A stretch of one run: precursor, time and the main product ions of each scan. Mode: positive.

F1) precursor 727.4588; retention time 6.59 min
intense (> 30 %) at m/z 727.465.
moderate (10–30 %) at m/z 226.955 477.087.
faint (≤ 10 %) at m/z 147.081 155.083 164.920 226.875 294.945 301.174 320.865 343.225 394.886 421.878 460.860 529.269 535.277 611.214 641.376.

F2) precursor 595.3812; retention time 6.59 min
intense (> 30 %) at m/z 595.380.
moderate (10–30 %) at m/z 213.056 252.874.
faint (≤ 10 %) at m/z 90.980 158.965 171.064 186.892 200.951 214.119 253.881 254.879 307.878 320.859 331.168 342.888 406.754 478.212 593.580.

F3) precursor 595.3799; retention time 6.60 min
intense (> 30 %) at m/z 595.382.
moderate (10–30 %) at m/z 252.874.
faint (≤ 10 %) at m/z 90.981 128.955 141.051 184.885 201.957 213.006 251.119 284.818 297.179 312.321 320.866 321.138 381.302 591.864 592.405 593.393.

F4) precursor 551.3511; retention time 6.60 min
intense (> 30 %) at m/z 551.355.
faint (≤ 10 %) at m/z 81.065 90.975 138.135 164.916 184.885 189.017 189.071 191.114 223.097 326.204 331.956 345.242 365.171 437.268 507.313 537.256 549.743.

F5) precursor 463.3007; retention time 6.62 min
intense (> 30 %) at m/z 463.306.
moderate (10–30 %) at m/z 158.962.
faint (≤ 10 %) at m/z 119.085 127.031 184.892 191.029 192.916 192.935 215.063 247.014 287.005 325.177 329.242 389.846 393.189 395.205 436.135 461.254.

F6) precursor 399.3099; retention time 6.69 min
intense (> 30 %) at m/z 399.311.
moderate (10–30 %) at m/z 95.086 319.262.
faint (≤ 10 %) at m/z 83.057 120.991 184.892 297.770 311.291 331.214.

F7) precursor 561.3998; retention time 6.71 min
intense (> 30 %) at m/z 561.402.
moderate (10–30 %) at m/z 158.963 161.137 185.885 200.953 226.962 262.870 273.072 380.886.
faint (≤ 10 %) at m/z 90.974 155.142 190.969 246.883 256.262 258.275 282.278 299.344 504.315.

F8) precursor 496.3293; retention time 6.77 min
intense (> 30 %) at m/z 90.977 158.963 226.953 496.329.
moderate (10–30 %) at m/z 80.949 224.079 224.941.
faint (≤ 10 %) at m/z 222.877 230.125 251.142 284.840 294.946 310.843 328.219 359.083 361.196 494.182 494.374.

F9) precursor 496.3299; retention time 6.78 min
intense (> 30 %) at m/z 90.977 158.965 226.950 496.328.
moderate (10–30 %) at m/z 139.086 226.871 429.242 494.285.
faint (≤ 10 %) at m/z 174.950 182.893 268.870 282.843 405.225 432.149 453.247 455.032 457.090 493.212.

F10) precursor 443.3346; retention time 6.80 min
intense (> 30 %) at m/z 443.333.
moderate (10–30 %) at m/z 184.887 264.860 377.260 441.304.
faint (≤ 10 %) at m/z 148.969 182.893 189.087 240.089 243.000 303.133 307.090 319.301 333.240 359.028 440.441 441.216 441.350.

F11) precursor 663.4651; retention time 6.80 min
intense (> 30 %) at m/z 663.461.
moderate (10–30 %) at m/z 136.061 184.892 194.000 252.877 320.854 430.860.
faint (≤ 10 %) at m/z 200.953 264.266 311.305 336.175 352.835 388.860 400.085 439.045 464.721 495.233 578.092.

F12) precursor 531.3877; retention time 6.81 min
intense (> 30 %) at m/z 531.388.
moderate (10–30 %) at m/z 184.884 283.261.
faint (≤ 10 %) at m/z 158.962 174.954 200.955 226.953 284.262 284.296 286.288 290.265 335.010 392.308 416.753 524.353 528.404 528.494 529.370.

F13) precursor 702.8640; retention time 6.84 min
intense (> 30 %) at m/z 226.951 362.925.
moderate (10–30 %) at m/z 158.961 200.951 430.836 430.913 699.498.
faint (≤ 10 %) at m/z 90.975 153.127 159.968 162.989 226.869 333.210 437.205 554.321 563.135 633.441 683.976.

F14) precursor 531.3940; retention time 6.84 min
intense (> 30 %) at m/z 200.951 531.388.
moderate (10–30 %) at m/z 198.997 226.952 230.936 238.111 255.213 283.258 488.250 499.428.
faint (≤ 10 %) at m/z 107.046 128.951 158.959 216.027 229.156 242.245 311.286 474.299.

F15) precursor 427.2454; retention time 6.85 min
intense (> 30 %) at m/z 90.976 158.963 301.140.
moderate (10–30 %) at m/z 81.067 167.103 185.891 189.014 226.953 230.248 252.877 319.145 328.221 359.251.
faint (≤ 10 %) at m/z 171.004 206.900 290.946 425.221 425.268.

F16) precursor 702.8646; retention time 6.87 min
intense (> 30 %) at m/z 226.950.
moderate (10–30 %) at m/z 158.965.
faint (≤ 10 %) at m/z 90.976 200.949 216.982 227.954 252.953 294.865 294.936 296.899 304.977 306.012 362.922 364.855 394.904 482.964 504.890 700.436.

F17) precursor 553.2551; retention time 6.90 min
intense (> 30 %) at m/z 550.629 553.253.
moderate (10–30 %) at m/z 551.635.
faint (≤ 10 %) at m/z 135.075 190.903 216.931 283.265 307.158 391.214 419.182 435.900 437.250 438.267 447.298 490.390 502.513 550.290 550.772.

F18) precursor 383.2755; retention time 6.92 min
intense (> 30 %) at m/z 383.276.
faint (≤ 10 %) at m/z 82.941 108.081 120.986 136.070 154.969 202.898 289.284 317.200 363.263 381.214 381.249.

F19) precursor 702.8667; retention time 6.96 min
intense (> 30 %) at m/z 226.952.
moderate (10–30 %) at m/z 90.977 158.963 362.921.
faint (≤ 10 %) at m/z 200.952 207.100 227.958 228.958 242.938 256.970 298.951 343.125 362.848 411.206 435.009 567.039 637.426 653.520.

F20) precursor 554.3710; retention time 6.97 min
intense (> 30 %) at m/z 551.640 552.633 554.370.
moderate (10–30 %) at m/z 82.947 216.922 226.950 472.429 550.629 551.357 552.379.
faint (≤ 10 %) at m/z 264.930 308.011 326.341 346.968 392.900 403.988 511.283 552.567.

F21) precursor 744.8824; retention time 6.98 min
intense (> 30 %) at m/z 200.951 336.925.
moderate (10–30 %) at m/z 268.943 404.911 472.897.
faint (≤ 10 %) at m/z 90.975 158.966 174.950 271.000 282.985 337.940 346.788 405.916 407.147 417.285 426.821 618.150 707.410.

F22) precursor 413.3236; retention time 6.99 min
intense (> 30 %) at m/z 413.324.
faint (≤ 10 %) at m/z 119.086 160.073 186.885 188.121 207.121 286.183 301.148 335.215 357.148 371.153 372.184.

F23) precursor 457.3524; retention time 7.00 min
intense (> 30 %) at m/z 457.349.
moderate (10–30 %) at m/z 184.889 252.873.
faint (≤ 10 %) at m/z 83.059 90.975 120.988 127.109 137.056 185.888 190.022 235.908 238.747 251.066 253.879 299.125 301.144 426.130 455.265.

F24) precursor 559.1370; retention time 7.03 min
intense (> 30 %) at m/z 559.133.
moderate (10–30 %) at m/z 90.978 128.955 216.922 226.952 283.266.
faint (≤ 10 %) at m/z 151.145 158.966 169.105 200.952 221.120 224.067 238.940 242.846 254.140 311.304 403.245 440.990.

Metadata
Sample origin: Gardnerella vaginalis
MS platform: maXis
Extract: methanol
Medium: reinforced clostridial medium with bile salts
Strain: Gardnerella vaginalis JCP7276
Time: 72 h anaerobic incubation
Material: bacterial culture
Method: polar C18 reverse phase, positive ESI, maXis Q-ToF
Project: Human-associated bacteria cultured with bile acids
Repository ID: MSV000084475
